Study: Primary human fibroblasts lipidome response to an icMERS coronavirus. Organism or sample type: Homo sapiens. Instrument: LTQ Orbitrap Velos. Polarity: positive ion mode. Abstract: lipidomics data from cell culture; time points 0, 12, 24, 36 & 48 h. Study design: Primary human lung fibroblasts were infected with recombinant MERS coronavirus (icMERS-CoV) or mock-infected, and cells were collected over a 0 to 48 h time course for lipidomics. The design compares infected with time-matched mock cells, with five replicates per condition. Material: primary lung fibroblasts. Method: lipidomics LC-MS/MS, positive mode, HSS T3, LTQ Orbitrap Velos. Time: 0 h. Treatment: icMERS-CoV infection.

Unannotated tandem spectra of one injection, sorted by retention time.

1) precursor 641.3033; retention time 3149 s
m/z|relative abundance
624.300|100
267.248|79
340.033|40
622.935|8
249.254|5

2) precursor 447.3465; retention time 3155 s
m/z|relative abundance
289.072|100
141.031|77
307.178|36
85.074|23
99.054|17
148.903|9
429.463|3

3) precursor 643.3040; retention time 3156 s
m/z|relative abundance
626.269|100
267.236|49
342.101|17
268.286|17
340.058|12
624.577|6
341.236|6
626.932|4
251.261|3

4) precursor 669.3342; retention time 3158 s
m/z|relative abundance
545.574|100
544.578|35
651.717|17
652.568|14
523.691|11
650.855|7
611.663|6
613.552|4
543.710|4
283.331|4

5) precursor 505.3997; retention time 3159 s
m/z|relative abundance
487.463|100
488.477|25
449.415|25
447.415|10
486.469|9
459.560|9
497.272|7
403.466|6
420.338|5
165.100|4
417.356|4
433.472|4
469.556|4
193.117|4
460.504|4
337.188|4
248.237|4
405.317|4

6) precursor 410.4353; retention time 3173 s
m/z|relative abundance
392.455|100
312.317|64
284.282|60
393.342|60
158.171|23
375.401|21
352.372|17
374.386|16
368.403|16
298.215|13
193.081|12
97.095|10
140.061|9
327.764|9
132.094|8
364.378|8
172.103|8
328.382|8

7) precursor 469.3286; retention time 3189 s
m/z|relative abundance
451.527|100
452.492|94
329.229|51
343.357|8
427.478|8
439.290|8
222.016|8
330.381|6
301.168|6
409.719|6
437.857|6
341.380|5
383.127|5
380.375|5
189.108|5
408.909|5
340.758|4
259.305|4

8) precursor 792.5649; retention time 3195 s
m/z|relative abundance
184.073|100
607.557|35
146.982|21
651.526|20
609.484|16
95.085|10
587.503|7
606.552|6
185.077|5
605.551|5
109.101|5
694.471|4
265.252|4
135.117|4
97.101|4
121.101|4
96.088|3
340.293|3

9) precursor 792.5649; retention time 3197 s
m/z|relative abundance
607.699|100
651.673|24
606.807|20
605.739|13
733.655|6
650.677|3

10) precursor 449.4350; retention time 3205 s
m/z|relative abundance
431.460|100
309.274|35
365.321|28
267.221|27
281.182|26
253.174|23
323.288|22
351.264|21
295.266|21
379.449|18
403.447|17
393.404|16
225.121|16
337.413|16
239.156|16
211.179|15
290.192|15
291.200|15

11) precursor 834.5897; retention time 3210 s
m/z|relative abundance
184.001|100
747.614|75
185.017|26
186.072|9
775.581|5
649.722|5

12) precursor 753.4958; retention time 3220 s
m/z|relative abundance
612.640|100
695.577|43
694.640|42
693.577|21
184.050|15
639.410|14
611.663|13
735.744|10
571.639|10
570.627|10
655.668|7
696.569|6
185.125|5
736.816|5
393.459|4
365.308|4
569.653|4
392.457|4

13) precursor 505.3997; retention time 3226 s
m/z|relative abundance
487.555|100
488.557|23
239.245|20
417.230|13
496.999|13
281.111|12
447.456|9
283.147|9
301.197|8
463.669|7
266.246|6
378.319|6
193.206|6
221.200|6
265.267|6
223.019|6
416.437|6
477.720|6

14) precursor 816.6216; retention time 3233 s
m/z|relative abundance
631.675|100
675.613|90
183.984|24
758.681|10
630.735|9
718.754|8
757.565|8
798.808|7
629.645|6

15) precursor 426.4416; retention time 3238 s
m/z|relative abundance
409.418|100
408.449|88
370.444|18
155.167|16
418.147|14
310.255|13
366.385|13
123.161|8
102.090|7
390.406|7
406.713|7
371.064|6
381.471|6
132.025|6
146.009|6
156.122|5
314.348|5
376.463|5

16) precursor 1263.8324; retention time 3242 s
m/z|relative abundance
971.932|100
972.855|62
1032.007|24
970.737|17
757.798|16
689.291|15
1246.102|14
641.475|13
808.890|13
969.847|12
639.304|9
959.474|6
955.899|4
1035.889|4
956.831|4

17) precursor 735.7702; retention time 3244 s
m/z|relative abundance
369.392|100
368.389|96
184.074|54
186.078|17
185.077|16
187.081|3

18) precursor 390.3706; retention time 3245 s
m/z|relative abundance
292.312|100
372.436|81
151.128|31
373.364|30
381.279|27
245.281|23
307.239|18
190.107|16
179.150|15
345.162|10
306.357|10
91.085|9
264.227|9
221.114|9
330.260|8
302.701|6
138.097|5
119.959|5

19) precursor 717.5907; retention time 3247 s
m/z|relative abundance
184.006|100
577.576|43
184.993|10
700.661|10
576.580|8
575.595|4
699.695|4

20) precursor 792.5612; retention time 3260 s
m/z|relative abundance
184.073|100
651.534|50
607.558|32
95.085|7
606.552|6
605.551|5
264.268|5
121.101|5
109.101|4
265.252|4
135.117|4

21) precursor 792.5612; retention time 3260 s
m/z|relative abundance
651.690|100
607.721|97
606.749|20
605.701|13
184.053|4

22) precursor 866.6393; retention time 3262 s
m/z|relative abundance
681.662|100
808.700|86
683.569|18
807.692|16
781.698|15
725.665|13
779.742|7
848.682|7
735.886|6
184.089|5
806.886|4
653.721|4

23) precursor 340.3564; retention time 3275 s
m/z|relative abundance
322.363|100
296.332|8
83.118|7
110.063|5
81.107|4
84.100|4
192.197|4
304.332|4
186.085|3
95.112|3

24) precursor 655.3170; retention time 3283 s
m/z|relative abundance
281.192|100
638.371|92
340.038|46
637.728|35
636.774|24
371.400|10
263.217|8
597.470|8
341.379|8
599.500|6
283.307|4
297.325|4
580.613|3
619.598|3
595.602|3

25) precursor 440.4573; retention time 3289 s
m/z|relative abundance
422.450|100
423.365|42
384.401|35
354.429|21
410.452|15
356.431|6
405.384|4
395.651|4
300.674|4
272.320|3

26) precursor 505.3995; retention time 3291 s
m/z|relative abundance
487.517|100
488.593|41
449.537|40
445.447|11
486.687|6
447.506|6
469.573|6
460.414|5
151.125|3
179.206|3
446.437|3
337.324|3
165.146|3

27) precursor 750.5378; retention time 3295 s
m/z|relative abundance
365.330|100
364.347|81
366.304|50
386.334|45
387.333|31
732.644|30
385.324|24
731.681|7
609.642|4
267.308|4
266.320|4

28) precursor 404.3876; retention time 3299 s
m/z|relative abundance
386.384|100
387.452|83
330.142|26
385.402|25
376.409|23
396.008|16
109.126|15
395.347|15
362.230|14
152.138|13
329.322|12
369.342|11
349.383|11
221.206|10
361.225|10
351.204|10
266.276|9
285.135|8

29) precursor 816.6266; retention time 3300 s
m/z|relative abundance
631.693|100
184.045|21
675.674|17
798.744|10
757.671|8
758.795|7
718.616|4
630.790|4

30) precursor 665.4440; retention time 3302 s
m/z|relative abundance
609.522|100
647.752|61
648.686|59
630.643|39
184.102|16
646.682|12
553.544|12
608.646|11
629.798|9
607.781|8
656.591|8
633.618|6
602.673|6
552.594|5
653.849|5
541.698|5
410.024|4
555.685|4

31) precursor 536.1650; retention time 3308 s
m/z|relative abundance
281.051|100
299.062|91
415.037|60
149.045|57
344.977|22
359.029|16
341.018|15
221.085|15
223.064|13
326.966|11
147.066|9
167.056|9
239.095|6
225.043|4
503.108|4
355.070|3

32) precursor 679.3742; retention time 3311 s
m/z|relative abundance
323.332|100
662.328|67
322.064|40
305.337|20
623.498|5
661.034|5

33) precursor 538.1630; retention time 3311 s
m/z|relative abundance
149.045|100
281.052|82
283.049|82
301.060|74
299.063|72
282.052|50
300.063|45
346.975|38
417.036|34
151.042|25
344.977|19
328.964|19
345.978|19
221.085|18
167.056|18
147.066|16
150.044|16
361.027|14

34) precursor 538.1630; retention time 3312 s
m/z|relative abundance
521.194|100
505.206|64
520.470|35
283.110|18
504.578|15
281.141|14
282.121|8
301.129|8
299.068|7
300.125|4
521.798|3

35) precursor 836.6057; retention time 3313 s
m/z|relative abundance
183.976|100
184.955|22
651.666|19
754.615|9
185.953|7
713.506|6
777.746|6
749.685|6
776.699|4
262.009|4

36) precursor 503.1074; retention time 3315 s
m/z|relative abundance
149.045|100
281.051|76
299.062|69
415.037|49
344.977|43
221.084|24
326.966|22
341.018|20
359.029|18
147.066|18
167.056|16
239.095|9

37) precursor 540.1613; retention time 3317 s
m/z|relative abundance
283.048|100
301.059|96
419.033|89
149.045|73
151.042|54
303.057|43
285.046|40
284.049|35
302.060|33
417.034|32
281.051|31
282.052|30
418.035|28
299.061|28
300.062|26
346.974|20
348.972|19
150.044|18

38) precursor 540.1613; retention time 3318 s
m/z|relative abundance
523.162|100
507.151|50
282.990|12
522.355|7
285.029|6
301.051|5
284.056|5
506.154|4

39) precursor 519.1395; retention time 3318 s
m/z|relative abundance
281.051|100
299.062|91
149.045|76
344.977|34
415.037|25
326.966|17
221.084|17
359.029|16
167.056|15
341.018|14
147.065|11
223.064|8
225.043|7
239.095|4

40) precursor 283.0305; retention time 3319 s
m/z|relative abundance
265.298|100
267.073|39
266.122|23
227.217|16
171.151|14
143.157|13
270.979|12
124.008|11
156.109|10
133.162|10
113.993|10
269.112|9
139.137|8
129.078|7
96.036|6
178.211|5
268.104|5
255.222|4

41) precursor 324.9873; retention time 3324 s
m/z|relative abundance
324.986|100
264.988|1
265.988|1
309.963|1

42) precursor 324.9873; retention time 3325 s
m/z|relative abundance
307.263|100
265.180|24
289.319|16
267.234|14
127.151|10
97.105|9
209.139|8
111.113|8
271.333|7
269.218|7
207.079|7
229.083|6
266.121|6
268.250|6
264.303|6
151.195|5
153.189|5
308.182|5

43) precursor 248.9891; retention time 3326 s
m/z|relative abundance
132.071|100
118.070|20
231.195|12
193.080|4
239.094|3

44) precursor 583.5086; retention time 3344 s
m/z|relative abundance
527.471|100
279.288|17
565.681|16
471.390|11
269.225|4
285.231|3

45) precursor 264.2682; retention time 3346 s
m/z|relative abundance
132.122|100
133.094|63
246.303|18
192.089|3
179.168|3
166.203|3

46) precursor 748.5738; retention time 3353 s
m/z|relative abundance
183.990|100
184.991|25
704.528|15
364.254|13
705.555|11
624.586|9
185.979|7
385.290|5
730.597|4
623.573|4

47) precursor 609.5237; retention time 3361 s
m/z|relative abundance
279.268|100
609.529|94
95.085|63
121.101|44
109.101|40
93.070|37
135.117|33
133.101|28
119.086|27
91.054|26
97.065|26
107.085|20
97.101|19
105.070|18
123.117|18
305.284|14
147.117|14
145.102|13

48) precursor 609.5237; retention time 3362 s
m/z|relative abundance
591.630|100
279.251|90
305.270|64
355.167|33
551.548|26
590.957|22
517.547|22
269.185|20
285.223|18
553.446|18
592.625|14
287.239|12
159.053|9
145.044|9
535.639|9
573.707|9
199.103|8
203.163|8

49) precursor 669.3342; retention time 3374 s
m/z|relative abundance
295.320|100
652.302|86
340.056|36
277.292|13
651.072|7

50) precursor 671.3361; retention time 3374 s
m/z|relative abundance
654.480|100
295.292|81
296.329|40
342.029|32
297.280|30
653.870|23
653.113|16
277.297|15
340.125|12
341.114|11
279.299|5

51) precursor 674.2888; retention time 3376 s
m/z|relative abundance
364.351|100
656.714|31
311.370|19
657.571|19
655.829|11
638.841|5
336.408|5
362.360|4
296.315|3

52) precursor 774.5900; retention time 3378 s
m/z|relative abundance
183.981|100
184.973|21
730.578|19
731.601|13
650.590|7
649.595|5
185.997|4
632.584|4

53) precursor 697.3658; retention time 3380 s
m/z|relative abundance
599.621|100
573.647|20
577.585|18
572.654|16
679.776|13
678.897|7
311.289|7
424.382|6
638.947|6
653.711|6
468.507|5
680.613|5
639.758|5
640.560|4
571.703|4
441.399|4
452.458|4
641.468|3

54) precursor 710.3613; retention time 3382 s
m/z|relative abundance
585.541|100
586.515|87
692.680|26
654.590|14
691.812|10
184.140|9
350.277|8
665.498|8
264.300|7
185.022|7
325.405|7
563.641|7
651.813|7
564.655|7
667.564|6
612.777|6
652.774|6
311.349|5

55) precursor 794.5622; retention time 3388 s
m/z|relative abundance
653.661|100
652.826|25
735.601|11
184.021|11
614.703|7
264.255|4
651.704|3
611.615|3

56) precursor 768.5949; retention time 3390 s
m/z|relative abundance
627.622|100
184.011|72
709.588|19
585.589|5

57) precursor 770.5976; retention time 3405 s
m/z|relative abundance
184.014|100
184.993|23
710.631|10
711.602|7
629.726|6
186.029|6

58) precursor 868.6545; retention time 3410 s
m/z|relative abundance
683.690|100
810.817|47
685.571|29
809.599|23
808.684|19
783.651|9
727.808|5
850.886|5
737.790|4

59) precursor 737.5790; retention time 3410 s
m/z|relative abundance
184.073|100
185.077|37
186.078|28
187.081|3

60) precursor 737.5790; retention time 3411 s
m/z|relative abundance
184.000|100
184.993|36
185.973|29
187.056|3
